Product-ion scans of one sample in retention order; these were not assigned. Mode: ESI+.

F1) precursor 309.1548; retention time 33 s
129.025, 0.191
142.024, 0.047
151.038, 0.119
154.062, 0.070
157.064, 0.039
160.048, 0.056
167.066, 0.037
171.077, 0.045
173.052, 0.080
181.049, 0.861
182.053, 0.093
188.046, 0.046
210.050, 0.041
214.062, 0.056
216.040, 0.091
220.036, 0.106
225.075, 0.879
226.079, 0.084
231.065, 0.430
232.067, 0.066
242.055, 0.097
259.058, 0.047
260.067, 0.232
263.074, 0.057
274.049, 0.048
275.091, 1.000
276.093, 0.178
277.087, 0.040

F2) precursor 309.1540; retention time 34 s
129.026, 0.227
151.038, 0.165
163.038, 0.052
164.046, 0.058
169.045, 0.062
173.051, 0.100
181.049, 1.000
182.051, 0.100
203.030, 0.054
220.036, 0.116
225.076, 0.803
226.079, 0.090
231.032, 0.048
231.065, 0.578
232.068, 0.091
235.077, 0.049
242.057, 0.136
259.024, 0.088
259.059, 0.050
260.069, 0.160
261.074, 0.072
263.073, 0.087
271.095, 0.045
274.043, 0.050
275.054, 0.122
275.091, 0.917
276.093, 0.112
307.161, 0.051

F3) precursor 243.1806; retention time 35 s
84.080, 0.046
102.090, 0.114
133.050, 0.055
140.045, 0.038
142.064, 0.087
146.100, 0.030
158.103, 0.029
159.030, 0.027
166.028, 0.028
169.048, 0.061
169.071, 0.056
170.031, 0.027
170.060, 0.170
171.059, 0.036
179.060, 0.130
180.067, 0.051
184.060, 0.034
197.070, 1.000
198.072, 0.116
202.104, 0.028
210.086, 0.031
215.081, 0.625
216.085, 0.115
225.157, 0.037
229.105, 0.034

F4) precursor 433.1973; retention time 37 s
95.047, 0.415
110.069, 0.427
121.063, 1.000
149.060, 0.539
150.090, 0.892
152.075, 0.340
193.026, 0.477
197.057, 0.394
202.105, 0.548
207.066, 0.336
213.131, 0.324
248.974, 0.336
253.072, 0.336
315.080, 0.332
327.163, 0.369
361.149, 0.402

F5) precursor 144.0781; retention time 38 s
89.037, 0.234
91.052, 0.386
103.051, 0.098
115.053, 1.000
116.057, 0.248
117.057, 0.709
118.065, 0.109
127.056, 0.095
128.050, 0.155
129.051, 0.069
134.059, 0.046
142.065, 0.379
144.078, 0.982

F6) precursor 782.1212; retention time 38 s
144.079, 1.000
145.080, 0.118
161.105, 0.099
622.029, 0.202
623.029, 0.030

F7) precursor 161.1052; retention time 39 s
91.052, 0.086
103.052, 0.038
115.053, 0.293
116.059, 0.091
117.066, 0.298
118.068, 0.034
127.051, 0.064
128.056, 0.039
130.064, 0.039
142.066, 0.050
143.072, 0.611
144.079, 1.000
145.081, 0.120
155.060, 0.174

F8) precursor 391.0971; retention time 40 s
123.076, 0.046
127.040, 0.056
137.057, 0.071
139.030, 0.047
149.022, 0.077
151.039, 0.096
153.016, 0.331
153.051, 0.045
154.085, 0.054
165.058, 0.080
174.097, 0.057
175.044, 0.046
177.053, 0.065
179.027, 0.086
191.046, 0.054
191.072, 0.196
195.064, 0.094
199.096, 0.053
209.043, 0.044
223.060, 1.000
224.063, 0.043
225.064, 0.053
226.159, 0.044
247.059, 0.138
275.049, 0.086
280.302, 0.047
303.046, 0.082
327.164, 0.082

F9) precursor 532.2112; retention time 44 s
89.024, 0.034
181.047, 0.041
231.071, 0.033
233.063, 0.036
238.097, 0.044
260.061, 0.038
263.086, 0.033
265.088, 0.085
265.122, 0.031
275.057, 0.066
275.089, 0.204
279.122, 0.032
293.070, 0.048
294.091, 0.040
295.104, 0.045
297.111, 0.095
319.077, 0.034
325.105, 0.072
342.106, 0.089
357.144, 0.064
358.147, 0.037
395.016, 0.045
427.137, 0.034
458.123, 0.075
473.003, 0.032
473.143, 1.000
474.146, 0.289
532.205, 0.077

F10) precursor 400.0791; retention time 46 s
113.964, 0.084
115.956, 0.240
116.971, 0.130
117.953, 0.101
131.974, 0.141
133.970, 1.000
149.986, 0.098
151.982, 0.386
153.020, 0.089
204.976, 0.181
243.948, 0.086
244.925, 0.083
245.932, 0.145
247.932, 0.135
254.929, 0.097
271.938, 0.121
290.922, 0.085
311.949, 0.191
329.960, 0.087
331.958, 0.119
332.934, 0.105
353.955, 0.105
355.955, 0.096
373.960, 0.176
375.959, 0.084
391.977, 0.109
393.978, 0.098
395.971, 0.093

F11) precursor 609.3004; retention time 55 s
240.028, 0.231
268.056, 0.240
284.073, 0.231
303.046, 1.000
316.091, 0.225
339.101, 0.348
400.980, 0.240

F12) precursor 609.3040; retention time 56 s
186.083, 0.009
303.049, 0.268
304.059, 0.037
558.032, 0.009
609.309, 1.000

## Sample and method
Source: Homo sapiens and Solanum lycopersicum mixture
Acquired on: maXis
Material: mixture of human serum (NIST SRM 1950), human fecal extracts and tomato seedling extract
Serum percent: 0
Extract: 70/30 methanol/water, SPE Oasis HLB
Dataset: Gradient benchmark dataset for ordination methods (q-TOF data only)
